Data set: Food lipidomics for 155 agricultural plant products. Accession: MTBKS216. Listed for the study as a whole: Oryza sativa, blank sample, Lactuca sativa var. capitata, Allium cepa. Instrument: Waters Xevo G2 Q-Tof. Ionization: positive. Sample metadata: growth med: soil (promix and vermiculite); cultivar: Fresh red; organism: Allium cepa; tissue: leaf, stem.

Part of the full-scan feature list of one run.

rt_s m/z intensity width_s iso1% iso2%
625 681.638 3.5e2 5 - -
625 922.891 3.1e2 7 - -
626 893.547 6.0e2 7 - -
626 900.852 3.8e2 3 - -
626 712.493 3.6e2 4 - -
626 241.199 3.3e2 5 - -
626 961.889 3.6e2 3 - -
626 167.035 3.6e2 9 - -
626 912.856 1.2e3 5 - -
626 714.490 9.0e2 3 - -
626 976.712 7.8e2 5 - -
626 978.711 5.9e2 5 - -
626 892.529 3.3e2 7 - -
626 955.914 3.2e2 1 - -
626 892.785 2.5e2 4 - -
626 912.847 1.3e3 3 - -
626 118.088 4.3e2 6 - -
626 695.450 4.1e2 2 - -
626 613.575 3.4e2 4 - -
626 930.867 3.1e2 5 - -
627 279.163 4.9e2 6 - -
627 975.705 9.0e2 6 - -
627 953.866 7.6e2 2 - -
627 783.564 2.8e2 2 - -
627 955.894 4.7e2 1 - -
627 714.501 4.3e2 2 - -
627 758.578 3.3e2 4 66 -
627 1003.717 2.9e2 2 - -
627 756.547 2.5e2 2 - -
627 968.897 7.0e2 2 - -
627 666.716 6.6e2 2 - -
627 1219.039 5.2e2 2 - -
627 987.907 2.7e2 5 - -
628 894.540 5.0e2 3 - -
628 889.852 4.2e2 2 - -
628 907.537 3.5e2 1 - -
628 922.864 3.2e2 3 - -
628 948.893 3.1e2 1 - -
628 130.052 3.1e2 7 - -
628 827.832 3.0e2 4 - -
628 199.171 2.8e2 4 - -
628 427.383 2.6e2 2 - -
629 392.285 4.7e2 3 24 -
629 782.575 3.5e2 3 - -
629 697.458 2.6e2 2 - -
629 913.845 4.4e2 1 - -
629 1005.743 2.6e2 4 - -
629 1207.060 3.3e2 3 - -
630 147.931 1.1e3 22 - -
630 975.720 5.1e2 2 - -
630 956.887 4.2e2 2 - -
630 139.121 2.9e2 4 - -
630 149.932 1.0e3 9 - -
630 887.815 7.9e2 2 - -
630 850.834 5.3e2 1 - -
630 392.290 5.4e2 4 - -
630 948.891 4.1e2 3 - -
630 691.498 3.2e2 4 - -
631 978.898 1.6e3 5 - -
631 758.563 5.5e2 4 - -
631 955.887 3.2e2 1 - -
631 915.875 1.2e3 2 - -
631 826.822 7.4e2 4 - -
631 338.337 5.5e2 5 - -
631 279.157 4.0e2 4 - -
631 851.837 3.2e2 3 - -
631 895.544 2.9e2 1 - -
631 371.313 3.7e2 1 - -
631 873.589 2.9e2 3 - -
632 872.568 7.2e2 1 - -
632 851.819 2.9e2 3 - -
632 688.475 2.5e2 12 - -
632 979.897 1.2e3 6 - -
632 241.201 4.6e2 1 - -
632 171.147 3.5e2 3 - -
632 1019.925 3.3e2 2 - -
632 551.567 2.8e2 1 - -
632 967.911 9.1e2 2 - -
632 717.524 4.2e2 1 - -
632 1353.315 3.4e2 3 - -
632 974.910 6.2e2 2 - -
632 986.920 2.6e2 2 - -
633 690.518 4.7e2 2 - -
633 129.100 4.1e2 2 - -
633 782.554 3.3e2 1 - -
633 873.571 3.3e2 4 - -
633 427.370 3.2e2 3 - -
633 780.560 2.7e2 3 - -
633 149.934 8.1e2 2 - -
633 139.128 2.7e2 4 - -
633 1219.042 9.0e2 4 - -
633 111.092 4.5e2 1 - -
633 1221.070 4.4e2 2 - -
633 125.107 3.0e2 5 - -
634 118.086 5.2e2 3 - -
634 850.858 2.7e2 2 - -
634 872.607 4.8e2 2 - -
634 915.847 4.4e2 2 - -
634 190.945 4.3e2 1 - -
634 536.437 4.1e2 2 - -
634 392.281 4.9e2 2 - -
634 865.835 2.6e2 1 - -
634 824.807 1.3e3 1 - -
634 893.532 7.4e2 4 - -
634 850.846 3.2e2 1 - -
634 167.036 2.7e2 4 - -
635 758.549 6.6e2 2 - -
635 979.883 3.7e2 2 - -
635 968.917 5.7e2 2 - -
635 938.885 3.2e2 2 - -
635 912.878 2.6e2 1 - -
635 1013.936 3.0e2 2 - -
636 967.895 1.4e3 4 31 -
636 427.381 3.3e2 3 - -
636 936.897 3.6e2 3 - -
636 966.892 1.5e3 4 - -
636 536.424 4.7e2 1 - -
636 338.344 4.6e2 3 - -
636 1219.061 3.6e2 2 - -
636 894.548 3.5e2 2 69 -
637 188.960 1.1e3 1 - -
637 758.562 4.5e2 2 - -
637 1057.776 2.8e2 2 - -
637 536.450 7.0e2 1 - -
637 690.510 5.1e2 1 - -
637 147.934 8.2e2 2 - -
637 974.908 2.7e2 1 - -
637 872.564 6.9e2 2 - -
637 241.206 4.9e2 3 - -
637 392.288 3.6e2 5 - -
638 893.555 5.9e2 2 34 -
638 171.146 3.8e2 5 - -
638 111.090 3.1e2 4 - -
638 966.907 1.2e3 1 - -
638 758.582 5.8e2 2 - -
638 536.438 5.2e2 2 - -
638 927.850 4.0e2 1 - -
638 199.168 3.5e2 2 - -
638 937.891 2.7e2 4 - -
638 190.955 5.7e2 2 - -
638 714.509 5.7e2 12 - -
638 756.550 3.2e2 4 - -
638 1219.022 2.9e2 3 - -
638 953.683 2.7e2 2 - -
638 936.883 2.6e2 1 - -
639 782.561 5.0e2 3 - -
639 1216.953 6.9e2 3 - -
639 690.503 6.0e2 6 - -
639 209.080 3.7e2 4 - -
639 118.086 3.0e2 5 - -
639 714.524 2.7e2 5 - -
640 955.733 7.8e2 5 - -
640 905.889 7.0e2 8 - -
640 892.528 2.6e2 4 - -
640 619.606 8.4e2 7 39 -
640 937.926 5.5e2 3 - -
640 637.651 4.4e2 5 - -
640 878.862 3.2e2 6 - -
641 953.728 5.5e2 7 78 -
642 1127.043 1.2e3 4 - -
642 906.883 1.1e3 6 47 -
642 871.582 1.0e3 11 - -
642 147.926 7.3e2 2 - -
642 953.705 7.1e2 5 - -
642 926.872 6.4e2 6 61 -
642 914.869 4.5e2 5 - -
642 956.719 3.8e2 6 - -
642 714.489 3.5e2 5 - -
642 1019.891 3.3e2 5 75 -
642 1128.067 1.2e3 5 53 15
642 980.879 5.5e2 3 - -
642 1215.927 3.3e2 3 - -
642 870.795 3.3e2 6 - -
643 636.646 9.8e2 7 - -
643 167.034 4.6e2 4 - -
643 171.138 4.2e2 3 - -
643 869.817 3.1e2 4 - -
643 873.569 2.9e2 3 - -
643 905.854 1.1e3 5 - -
643 688.484 5.2e2 6 - -
643 867.861 4.7e2 4 - -
643 885.788 4.0e2 2 - -
643 980.844 2.8e2 3 - -
644 978.860 1.2e3 3 95 -
644 619.617 8.6e2 4 - -
644 914.850 4.3e2 3 - -
644 1056.956 3.5e2 3 - -
644 1038.971 3.4e2 2 - -
644 688.497 3.3e2 9 - -
645 1129.088 4.9e2 3 - -
645 1217.923 4.3e2 4 - -
645 130.051 2.8e2 2 - -
645 1127.062 9.1e2 3 - -
645 1216.948 4.4e2 1 - -
645 867.876 2.8e2 2 - -
645 118.084 3.0e2 2 - -
646 872.567 6.8e2 2 - -
646 392.292 4.6e2 7 - -
646 190.955 7.5e2 2 - -
646 1215.954 3.2e2 2 - -
